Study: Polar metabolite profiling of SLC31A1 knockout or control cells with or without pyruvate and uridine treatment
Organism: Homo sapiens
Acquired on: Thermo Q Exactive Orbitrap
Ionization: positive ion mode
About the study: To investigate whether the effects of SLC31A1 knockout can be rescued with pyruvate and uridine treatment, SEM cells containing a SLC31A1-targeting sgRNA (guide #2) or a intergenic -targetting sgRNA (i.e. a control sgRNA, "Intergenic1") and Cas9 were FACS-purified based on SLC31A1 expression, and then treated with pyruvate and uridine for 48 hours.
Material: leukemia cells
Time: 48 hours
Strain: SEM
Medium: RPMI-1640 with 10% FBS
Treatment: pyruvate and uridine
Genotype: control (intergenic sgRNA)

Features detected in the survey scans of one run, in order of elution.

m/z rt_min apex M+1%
690.501 1.58 7.8e4 -
223.063 1.58 6.8e4 -
93.068 1.58 6.7e4 -
234.149 1.58 6.2e4 -
275.112 1.61 2.9e5 -
716.517 1.61 2.9e5 45
329.004 1.61 2.5e5 -
87.175 1.61 2.4e5 -
184.069 1.61 2.0e5 -
190.050 1.61 1.9e5 -
820.578 1.61 1.7e5 -
87.734 1.61 1.5e5 -
821.582 1.61 1.5e5 -
764.551 1.61 1.4e5 60
740.552 1.61 1.3e5 -
888.638 1.61 1.2e5 -
818.564 1.61 1.2e5 -
890.655 1.61 1.1e5 -
354.335 1.61 1.1e5 -
92.844 1.61 9.4e4 -
866.652 1.61 9.2e4 -
86.950 1.61 9.0e4 -
293.174 1.61 8.8e4 -
692.517 1.61 8.6e4 -
664.525 1.61 8.6e4 -
90.401 1.61 7.0e4 -
88.624 1.61 6.1e4 -
86.066 1.61 6.1e4 -
299.160 1.61 5.7e4 -
105.033 1.63 4.0e5 -
421.316 1.63 3.8e5 32
81.505 1.63 3.1e5 -
742.569 1.63 2.1e5 54
678.499 1.63 2.0e5 -
277.200 1.63 1.9e5 -
78.173 1.63 1.9e5 -
308.279 1.63 1.8e5 -
387.192 1.63 1.8e5 -
84.731 1.63 1.7e5 -
470.067 1.63 1.6e5 -
81.392 1.63 1.6e5 -
209.117 1.63 1.6e5 -
502.040 1.63 1.6e5 -
255.122 1.63 1.5e5 -
728.517 1.63 1.4e5 64
291.252 1.63 1.4e5 -
87.509 1.63 1.4e5 -
89.840 1.63 1.3e5 -
237.112 1.63 1.1e5 -
84.283 1.63 1.1e5 -
415.210 1.63 1.1e5 -
81.618 1.63 1.1e5 -
322.294 1.63 1.1e5 -
77.038 1.63 1.0e5 -
424.026 1.63 1.0e5 -
269.211 1.63 9.9e4 -
331.001 1.63 9.6e4 -
81.170 1.63 8.7e4 -
84.507 1.66 3.9e5 -
87.623 1.66 3.7e5 -
720.547 1.66 3.3e5 45
690.536 1.66 2.4e5 47
294.226 1.66 2.2e5 -
87.734 1.66 2.0e5 -
327.007 1.66 1.9e5 -
354.247 1.66 1.4e5 -
78.503 1.66 1.4e5 -
82.951 1.66 1.2e5 -
743.537 1.66 1.2e5 -
92.956 1.66 1.1e5 -
530.288 1.66 1.0e5 -
294.263 1.66 1.0e5 -
179.126 1.66 9.9e4 -
79.840 1.66 7.4e4 -
81.617 1.66 7.4e4 -
354.284 1.66 6.8e4 -
190.144 1.66 6.6e4 -
264.159 1.68 2.1e5 -
293.195 1.68 2.1e5 -
384.294 1.68 1.5e5 -
243.182 1.68 1.4e5 -
101.059 1.68 1.3e5 -
352.320 1.68 1.3e5 -
310.222 1.68 1.1e5 -
865.641 1.68 1.0e5 -
296.206 1.68 1.0e5 -
175.148 1.68 7.1e4 -
675.536 1.71 3.5e5 42
78.174 1.71 2.8e5 -
239.128 1.71 2.8e5 -
279.179 1.71 1.5e5 -
689.553 1.73 1.9e5 -
358.367 1.73 1.6e5 -
326.253 1.73 1.4e5 -
826.625 1.73 1.1e5 -
269.138 1.73 9.3e4 -
297.134 1.73 8.2e4 -
111.092 1.73 7.7e4 -
192.138 1.76 1.9e5 -
731.601 1.76 1.7e5 -
